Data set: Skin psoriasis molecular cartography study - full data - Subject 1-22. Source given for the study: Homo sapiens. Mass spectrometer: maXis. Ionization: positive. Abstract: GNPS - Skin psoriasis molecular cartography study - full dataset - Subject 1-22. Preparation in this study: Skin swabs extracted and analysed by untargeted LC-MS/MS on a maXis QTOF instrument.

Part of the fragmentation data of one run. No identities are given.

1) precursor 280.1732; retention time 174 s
10-100%: 115.0742 123.0442 131.0693 133.0848 189.1076 191.1255 224.0820 225.0939 233.0927 238.1427 261.1224 263.1447 264.1446 265.1641.

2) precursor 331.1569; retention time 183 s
10-100%: 135.0777 137.0583 149.0594 151.0380 163.0764 211.0760 237.0906 253.0897 295.1331 297.1652 313.0861 329.1261 329.1816 329.2200.

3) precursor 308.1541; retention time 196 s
0-10%: 113.0579 117.0952 117.1089 121.0671 125.0953 137.0951 273.1250 273.1514 291.0730. 10-100%: 289.1420 291.1328 291.1971 292.1338 308.1544.

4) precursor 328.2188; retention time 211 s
10-100%: 107.0865 109.0635 123.0781 143.1043 167.1060 173.1334 175.1308 281.1348 291.1973 293.1750 293.2127 295.1863 309.2244 310.2306.

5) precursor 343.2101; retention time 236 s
10-100%: 127.0740 163.0760 167.1068 181.0495 227.1662 255.0963 291.1944 301.1597 305.1691 309.2069 311.2195 327.1782 327.2191 343.2076.

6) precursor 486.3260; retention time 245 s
10-100%: 117.0519 117.0925 127.0738 175.1317 193.1192 209.1157 233.1732 245.1316 283.1473 469.3047 483.2561 484.2192 484.2637 486.3290.

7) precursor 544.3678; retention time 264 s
10-100%: 117.0557 117.0905 143.1066 173.1269 175.1317 226.2155 227.1285 233.1711 291.2143 509.3128 511.3347 527.3483 528.3466 544.3669.

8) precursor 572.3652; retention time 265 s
0-10%: 87.0452 99.0803 115.0738 175.1286 191.1066 202.1063 205.1119 371.2144 399.2244 555.3486. 10-100%: 103.0391 117.0902 157.1219 572.3656.

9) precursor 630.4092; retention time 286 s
0-10%: 117.0909 221.1374 227.1280 233.1792 345.2762 373.2050 628.3031 628.3337 628.3932. 10-100%: 157.1200 226.2191 287.2702 627.3137 630.4075.

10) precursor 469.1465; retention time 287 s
0-10%: 109.1052 113.0587 123.0798 196.1311 223.1295 227.1243 277.0697 281.1318 352.2943 435.2421 451.2233 452.2281. 10-100%: 467.2608 469.1479.

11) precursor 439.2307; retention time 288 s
0-10%: 105.0734 127.0731 147.1173 165.1234 184.0699 211.0972 229.1416 251.1306 267.1218 423.2690 436.2781. 10-100%: 437.2512 437.2808 439.2297.

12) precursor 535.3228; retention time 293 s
0-10%: 189.1130 245.1478 249.1487 387.2343 433.2530 461.2566 532.2967 533.3881. 10-100%: 184.0735 419.2389 518.3231 519.3223 533.3077 535.3247.

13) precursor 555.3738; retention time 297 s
0-10%: 99.0821 103.0757. 10-100%: 117.0904 131.0703 157.1238 175.1311 189.1135 215.1621 233.1746 291.2172 541.3954 553.2954 553.3277 555.3718.

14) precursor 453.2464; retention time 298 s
0-10%: 123.0818 159.1122 163.1111 189.1636 221.1283 227.1279 345.2081 417.2614 419.2406 435.2334 435.3259. 10-100%: 451.2689 451.3039 453.2470.

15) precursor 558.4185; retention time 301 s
10-100%: 99.0829 117.0896 131.0683 143.1060 157.1220 175.1316 189.1107 209.1515 227.1243 233.1763 541.3955 542.3975 556.3751 558.4182.

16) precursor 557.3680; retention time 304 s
0-10%: 117.0889 189.1106 227.1296 277.2130 345.2303 367.2102 395.2028 541.3795. 10-100%: 131.0691 143.1067 245.1375 521.3413 539.3562 555.3126.

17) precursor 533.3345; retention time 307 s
10-100%: 125.0976 129.0931 184.0718 245.1408 277.1405 369.2252 373.2246 387.2369 495.3322 515.3232 516.3506 517.3144 531.2855 531.3642.

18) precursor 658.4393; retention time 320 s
10-100%: 117.0552 117.0911 157.1221 189.1096 227.1284 265.1422 415.2370 435.2404 453.2499 471.2628 605.3330 623.3417 641.3561 658.4406.

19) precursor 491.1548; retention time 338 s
0-10%: 160.9888 197.0103 215.0188 285.0649 389.0923 489.2863. 10-100%: 105.0332 149.0588 334.0962 335.0978 371.0768 475.1062 488.3265 489.3322.

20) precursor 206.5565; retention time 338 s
0-10%: 89.0576 106.0375 111.0801 149.0948 160.9960 171.0646 173.1333 178.1315 179.0023 187.1115 191.1086 197.1940. 10-100%: 105.0332 197.0122.

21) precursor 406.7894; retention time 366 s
10-100%: 81.0315 99.0790 117.0904 118.0926 157.1296 159.1368 175.1363 233.1743 311.2568 347.1708 371.2481 389.2639 405.2226 405.2608.

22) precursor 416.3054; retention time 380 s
0-10%: 99.0799 101.0942 135.1028 176.1348 204.1495 234.1772 281.2455 309.2222 414.3540. 10-100%: 115.0745 117.0903 175.1326 233.1739 291.2128.

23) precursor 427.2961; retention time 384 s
0-10%: 81.0309 99.0801 157.1074 157.1192 186.1238 215.1513 233.1736 291.2169 389.2448 427.3015. 10-100%: 117.0906 175.1312 309.2786 310.2813.

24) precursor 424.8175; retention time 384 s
0-10%: 193.1449. 10-100%: 117.0905 133.0819 157.1200 175.1303 186.1234 215.1512 233.1801 239.1476 309.2755 322.3171 331.2049 407.3033 407.3413.

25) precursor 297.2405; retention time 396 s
0-10%: 127.1104 153.1259 170.1231 175.1471 195.1397 251.2350 261.2220. 10-100%: 95.0867 109.0999 123.1152 169.1227 279.2317 280.2308 297.2383.

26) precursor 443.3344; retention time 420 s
0-10%: 179.0664 259.0342 315.0966 333.1102 389.1696. 10-100%: 443.3346.

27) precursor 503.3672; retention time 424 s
0-10%: 118.0938 135.1024 157.1233 176.1337 204.1512 234.1760 291.2152 309.2295. 10-100%: 99.0795 115.0755 117.0910 175.1319 233.1745 501.3765.

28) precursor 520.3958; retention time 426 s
10-100%: 99.0810 117.0911 157.1233 175.1326 186.1243 215.1436 233.1765 244.1657 291.2162 331.2115 389.2501 447.2911 505.3337 514.3613.

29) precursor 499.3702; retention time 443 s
10-100%: 89.0581 99.0791 117.0896 133.0875 157.1204 175.1322 177.1102 405.3615 479.3920 480.3990 493.3379 497.2787 497.3557 499.3705.

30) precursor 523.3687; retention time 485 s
0-10%: 101.0961 115.0764 176.1346 211.0939 233.1770 234.1738 291.2152 313.2707. 10-100%: 99.0797 117.0917 157.1217 175.1328 521.3455 523.3614.

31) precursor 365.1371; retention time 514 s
0-10%: 84.0808 115.0841 117.0930 133.0988 149.1042 173.1117 209.1174 258.1358 265.1397 283.2135 305.2406 363.1822. 10-100%: 349.2598 365.1354.

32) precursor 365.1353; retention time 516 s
0-10%: 116.0739 117.0860 159.1347 195.0965 202.0921 223.0965 235.1629 247.1324 252.8752 307.1878 347.1275 350.2536 363.2933. 10-100%: 365.1359.
